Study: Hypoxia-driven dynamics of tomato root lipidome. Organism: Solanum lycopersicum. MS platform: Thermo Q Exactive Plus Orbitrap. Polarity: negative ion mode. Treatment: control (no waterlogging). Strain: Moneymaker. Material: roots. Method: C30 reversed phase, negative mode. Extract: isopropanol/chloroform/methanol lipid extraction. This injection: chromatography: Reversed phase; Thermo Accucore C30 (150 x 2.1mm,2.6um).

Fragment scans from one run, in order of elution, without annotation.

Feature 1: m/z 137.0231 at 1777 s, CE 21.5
93.0330 999
93.0444 766
108.0202 162
111.8982 140
137.0231 955

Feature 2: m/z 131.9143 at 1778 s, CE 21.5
57.0147 26
71.0975 45
71.1036 76
94.9049 27
97.0054 24
99.9240 134
100.9320 90
115.9193 999

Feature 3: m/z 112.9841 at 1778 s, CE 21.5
68.9942 999
112.9841 95

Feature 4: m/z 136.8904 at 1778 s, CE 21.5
93.0331 69
93.0444 53
126.1253 10
136.8904 999

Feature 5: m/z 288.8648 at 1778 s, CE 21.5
162.8869 99
256.8749 999
288.8655 42

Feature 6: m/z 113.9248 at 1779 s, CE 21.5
59.0485 45
68.9942 999
69.9976 975
93.9844 25
97.9296 62
113.9249 427

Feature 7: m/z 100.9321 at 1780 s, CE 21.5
96.9470 13
100.9321 999

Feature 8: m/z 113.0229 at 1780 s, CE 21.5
68.9942 999

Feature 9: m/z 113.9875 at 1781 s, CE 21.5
57.0330 28
59.0487 47
68.9942 999
69.9975 806
97.9299 48
113.9876 171

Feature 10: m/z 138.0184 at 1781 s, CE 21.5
71.0430 58
71.0468 146
96.9585 46
108.0204 93
138.0184 999

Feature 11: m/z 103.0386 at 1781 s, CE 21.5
57.0330 999
59.0486 245
61.9868 103
71.0959 378
103.0389 193

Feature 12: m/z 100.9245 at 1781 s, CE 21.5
77.9516 22
100.9244 999

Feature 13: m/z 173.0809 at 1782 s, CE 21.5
59.0122 119
70.0090 67
73.0627 64
78.9531 88
111.0801 589
112.9842 222
113.1274 63
127.1121 81
129.8778 217
173.0812 999

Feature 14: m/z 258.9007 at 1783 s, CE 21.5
99.9244 48
164.8882 228
200.8581 999
226.8070 31

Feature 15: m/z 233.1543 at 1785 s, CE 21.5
112.9842 100
137.0033 28
138.9987 279
139.8927 30
152.0509 21
188.9418 67
200.9389 54
201.8790 23
201.9401 55
233.1543 999

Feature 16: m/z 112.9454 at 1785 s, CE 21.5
59.0487 20
68.9942 999

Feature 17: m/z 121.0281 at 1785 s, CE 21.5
63.2179 24
70.4689 148
70.4731 62
94.0281 55
121.0280 999

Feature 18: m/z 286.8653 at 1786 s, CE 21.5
56.9770 26
64.8849 27
112.9840 71
145.0877 25
160.8878 114
220.9108 28
229.9427 27
254.8751 999
254.9021 45
286.8677 35

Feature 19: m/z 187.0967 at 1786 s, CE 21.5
99.9244 51
115.9195 62
125.0959 564
126.0984 39
142.8970 170
143.8979 108
158.8922 159
159.8933 199
177.9752 41
187.0966 999

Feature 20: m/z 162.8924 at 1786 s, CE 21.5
70.0884 434
101.9225 100
118.9913 132
119.0486 101
124.0292 43
162.8926 999

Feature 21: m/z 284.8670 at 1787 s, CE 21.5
112.9844 93
158.8896 92
252.8768 999
284.8671 27

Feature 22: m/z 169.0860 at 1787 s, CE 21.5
52.9904 44
53.9759 41
71.0486 84
125.0958 999
134.8642 105
134.8934 133
169.0857 388

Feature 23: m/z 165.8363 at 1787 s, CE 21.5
165.8363 999
165.9784 46
166.0131 39
166.0497 91

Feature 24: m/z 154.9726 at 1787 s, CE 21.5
58.9898 138
60.9856 254
68.9943 176
111.0439 22
111.0800 37
112.9841 999
154.9721 32

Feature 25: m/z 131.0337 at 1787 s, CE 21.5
58.9545 160
85.0640 296
86.9667 143
87.0438 862
95.9681 162
99.9243 511
113.9248 999
123.0656 162
131.0337 326

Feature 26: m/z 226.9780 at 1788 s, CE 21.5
68.9942 77
112.9841 999

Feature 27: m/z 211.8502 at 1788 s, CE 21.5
70.0332 44
70.0375 52
118.9227 147
179.8580 999
180.8582 448
211.8484 182

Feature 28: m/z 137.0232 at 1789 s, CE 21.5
76.8928 132
93.0331 815
93.0443 705
137.0230 999

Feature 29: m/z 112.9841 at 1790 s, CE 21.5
68.9942 999
112.9842 93

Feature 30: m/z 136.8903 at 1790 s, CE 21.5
93.0330 78
93.0443 61
136.8904 999

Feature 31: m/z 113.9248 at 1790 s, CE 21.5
57.0329 31
59.0486 48
68.9942 999
69.0728 20
69.9975 969
97.9297 44
113.9248 465

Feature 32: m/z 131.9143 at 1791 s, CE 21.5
76.0312 26
96.9798 28
99.9243 159
100.9320 39
115.9192 999

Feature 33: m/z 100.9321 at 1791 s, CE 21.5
52.9974 12
100.9320 999

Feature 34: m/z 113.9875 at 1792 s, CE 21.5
57.0331 50
59.0486 42
68.9942 999
69.9976 830
97.9298 55
113.9874 213

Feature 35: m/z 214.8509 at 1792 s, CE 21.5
120.9206 60
182.8586 999
214.8483 172

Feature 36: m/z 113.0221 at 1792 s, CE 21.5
68.9942 999

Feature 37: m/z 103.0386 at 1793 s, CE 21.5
56.9091 60
57.0330 999
59.0486 270
61.9868 89
103.0387 181

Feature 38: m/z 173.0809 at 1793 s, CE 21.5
59.0121 72
78.9531 110
111.0801 656
111.9591 61
112.9841 212
129.0909 101
129.8778 170
173.0810 999

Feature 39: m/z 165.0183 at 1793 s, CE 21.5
57.9024 65
65.0437 61
121.0281 999
165.0177 335

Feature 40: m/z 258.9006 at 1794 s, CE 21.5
99.9242 36
164.8880 242
200.8581 999
200.8982 22

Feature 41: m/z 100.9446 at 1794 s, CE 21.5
82.9004 25
100.9446 999

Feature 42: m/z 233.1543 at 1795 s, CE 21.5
112.9843 100
137.0029 22
138.9987 287
139.8942 25
159.8928 23
188.9417 81
200.9393 64
201.8783 43
201.9396 54
233.1542 999

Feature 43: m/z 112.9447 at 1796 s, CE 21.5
68.9942 999

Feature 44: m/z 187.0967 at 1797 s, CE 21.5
99.9241 87
116.9268 55
125.0958 444
140.8855 36
142.8968 131
143.8978 179
158.8918 216
159.8930 252
169.0851 43
187.0968 999

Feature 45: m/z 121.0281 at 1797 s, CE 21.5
71.1045 90
94.0284 25
121.0280 999

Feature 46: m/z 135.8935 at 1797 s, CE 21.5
52.7967 31
54.3022 26
64.2524 31
70.4849 201
93.0330 35
103.4883 32
133.4712 30
135.8935 999

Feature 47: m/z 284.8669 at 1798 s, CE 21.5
112.9841 72
158.8893 122
252.8768 999
284.8662 46

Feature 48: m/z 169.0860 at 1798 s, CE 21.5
71.0486 113
77.9964 44
98.9591 45
125.0598 52
125.0958 999
134.8641 120
134.8935 88
169.0859 415

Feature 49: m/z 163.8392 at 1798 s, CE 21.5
91.1195 31
120.0445 64
135.9489 34
163.8391 999

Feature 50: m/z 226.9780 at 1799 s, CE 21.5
68.9942 76
112.9841 999

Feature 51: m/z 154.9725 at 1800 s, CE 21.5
58.9898 108
60.9856 277
68.9941 187
70.0890 179
83.0487 37
111.0435 23
111.0798 34
112.9842 999
144.9620 22
154.9719 26

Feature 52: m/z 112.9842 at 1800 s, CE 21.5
68.9942 999
112.9841 104

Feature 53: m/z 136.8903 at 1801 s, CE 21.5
93.0332 73
93.0443 46
100.1080 10
136.8905 999

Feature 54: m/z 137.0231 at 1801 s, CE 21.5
86.9521 141
93.0332 869
93.0442 713
97.9462 145
101.1030 151
116.0097 166
137.0231 999

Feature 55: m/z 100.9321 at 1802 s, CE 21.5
99.9243 320
100.9245 520
100.9321 999
100.9445 590

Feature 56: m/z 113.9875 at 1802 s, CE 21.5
57.0332 25
59.0486 25
68.9942 999
69.9976 841
97.9298 54
113.9876 201

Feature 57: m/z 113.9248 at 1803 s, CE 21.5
59.0485 34
68.9942 999
69.9975 909
97.9300 30
113.9248 354

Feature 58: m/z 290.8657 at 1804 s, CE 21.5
164.8874 86
258.8756 999
290.8661 29

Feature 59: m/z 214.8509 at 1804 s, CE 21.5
120.9211 43
179.8815 20
182.8363 24
182.8591 999
214.8484 155

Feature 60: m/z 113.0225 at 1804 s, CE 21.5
59.0486 20
68.9942 999

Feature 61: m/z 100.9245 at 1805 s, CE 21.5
99.9243 400
100.9244 520
100.9321 999
100.9446 594

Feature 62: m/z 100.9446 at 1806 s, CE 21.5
71.1005 93
71.1045 58
73.1078 24
100.9445 999

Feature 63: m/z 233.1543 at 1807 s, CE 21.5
72.0644 18
112.9839 113
112.9908 19
137.0028 23
138.9987 275
159.8927 28
188.9419 62
200.9385 38
201.9400 61
233.1542 999

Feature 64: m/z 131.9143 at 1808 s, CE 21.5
69.0343 29
99.9241 132
100.9319 46
115.9192 999
122.0357 32

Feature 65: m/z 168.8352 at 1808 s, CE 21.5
71.0486 90
109.0020 40
125.0587 49
125.0958 999
141.0915 45
168.8351 561

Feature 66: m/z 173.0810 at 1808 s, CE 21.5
59.0123 99
71.0977 142
71.1034 210
76.9576 92
78.9529 207
89.9681 91
111.0802 718
112.9842 306
129.8778 246
173.0808 999

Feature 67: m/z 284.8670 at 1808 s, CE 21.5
112.9843 82
158.8895 112
252.8768 999
284.8672 29

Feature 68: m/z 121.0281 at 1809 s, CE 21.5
64.0052 28
70.0183 97
70.0226 218
76.0758 28
121.0281 999

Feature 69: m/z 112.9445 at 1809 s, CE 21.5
59.0487 21
68.9942 999

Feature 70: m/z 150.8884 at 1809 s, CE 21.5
93.0331 99
118.8983 999
119.8979 36
150.8886 232

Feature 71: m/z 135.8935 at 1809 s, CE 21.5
70.5515 258
93.0329 53
118.4708 44
118.9247 38
127.4881 51
135.8935 999

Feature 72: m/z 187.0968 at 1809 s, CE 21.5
95.0518 38
99.9246 80
115.9186 52
123.0551 35
125.0957 432
142.8967 94
143.8978 144
158.8921 187
159.8929 280
187.0967 999

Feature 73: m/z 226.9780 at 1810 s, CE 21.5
68.9942 80
112.9841 999

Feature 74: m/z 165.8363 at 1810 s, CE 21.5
80.8740 32
94.1173 27
165.8362 999

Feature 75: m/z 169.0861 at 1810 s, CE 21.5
71.0486 62
83.0484 39
97.0642 47
125.0958 999
132.8663 43
133.9739 46
134.8640 101
134.8933 146
169.0860 306

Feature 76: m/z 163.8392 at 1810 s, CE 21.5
118.9226 35
120.0440 41
136.1470 30
163.8392 999

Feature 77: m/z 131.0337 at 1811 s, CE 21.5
87.0436 567
99.9243 402
113.9248 999
131.0335 465

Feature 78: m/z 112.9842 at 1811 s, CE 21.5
68.9942 999
112.9842 101

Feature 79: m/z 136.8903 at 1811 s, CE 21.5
60.0716 10
93.0330 83
93.0443 59
136.8905 999

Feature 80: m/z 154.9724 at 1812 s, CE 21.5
58.9899 126
60.9856 257
68.9942 190
111.0804 30
112.9841 999
154.9724 23

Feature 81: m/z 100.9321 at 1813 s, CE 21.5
51.9454 13
100.9320 999

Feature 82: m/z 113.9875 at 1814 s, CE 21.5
57.0330 30
59.0486 54
68.9942 999
69.9975 979
97.9296 42
113.9876 160

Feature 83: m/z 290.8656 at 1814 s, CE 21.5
112.9842 20
164.8880 107
258.8755 999
290.8648 34

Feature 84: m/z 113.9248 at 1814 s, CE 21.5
57.0330 28
59.0486 44
68.9942 974
69.9975 999
97.9297 62
113.9248 434

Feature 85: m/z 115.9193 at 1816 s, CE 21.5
99.9243 133
115.9193 999

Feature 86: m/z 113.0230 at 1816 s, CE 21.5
68.9942 999

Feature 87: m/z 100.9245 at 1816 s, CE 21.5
70.1028 243
100.9244 999

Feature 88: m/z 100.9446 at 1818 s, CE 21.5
53.9164 23
98.9682 23
100.9446 999

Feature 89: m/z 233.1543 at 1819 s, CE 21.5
112.9841 125
138.9987 346
141.8342 21
188.9420 61
200.9398 53
201.8799 27
201.9402 61
233.1542 999

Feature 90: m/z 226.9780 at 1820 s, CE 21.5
68.9942 73
69.8406 26
112.9841 999

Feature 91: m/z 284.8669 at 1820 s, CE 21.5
112.9841 139
158.8892 90
252.8768 999
284.8676 71

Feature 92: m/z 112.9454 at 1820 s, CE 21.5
68.9942 999

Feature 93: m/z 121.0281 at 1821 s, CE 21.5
58.0815 29
61.9868 29
94.0284 28
121.0281 999

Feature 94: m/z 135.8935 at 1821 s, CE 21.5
66.0851 35
71.1049 154
135.8935 999

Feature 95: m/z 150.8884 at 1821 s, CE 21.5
62.0548 45
63.0365 43
69.9675 35
91.0347 36
93.0330 56
107.0485 46
111.9654 36
118.8983 999
136.0158 47
150.8883 320

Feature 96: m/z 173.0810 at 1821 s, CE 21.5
59.0122 111
61.9865 99
71.1026 230
76.9575 154
78.9528 139
111.0802 633
112.9842 280
129.8779 204
146.8304 79
173.0810 999

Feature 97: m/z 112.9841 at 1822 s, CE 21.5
68.9942 999
112.9841 103

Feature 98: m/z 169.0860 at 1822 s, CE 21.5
71.0488 74
125.0958 999
134.8639 130
134.8938 147
144.9157 41
169.0860 337

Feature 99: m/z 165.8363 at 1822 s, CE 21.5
122.0585 38
165.8363 999

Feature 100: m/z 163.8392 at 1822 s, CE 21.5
88.0726 24
99.9241 26
120.0436 27
163.8392 999
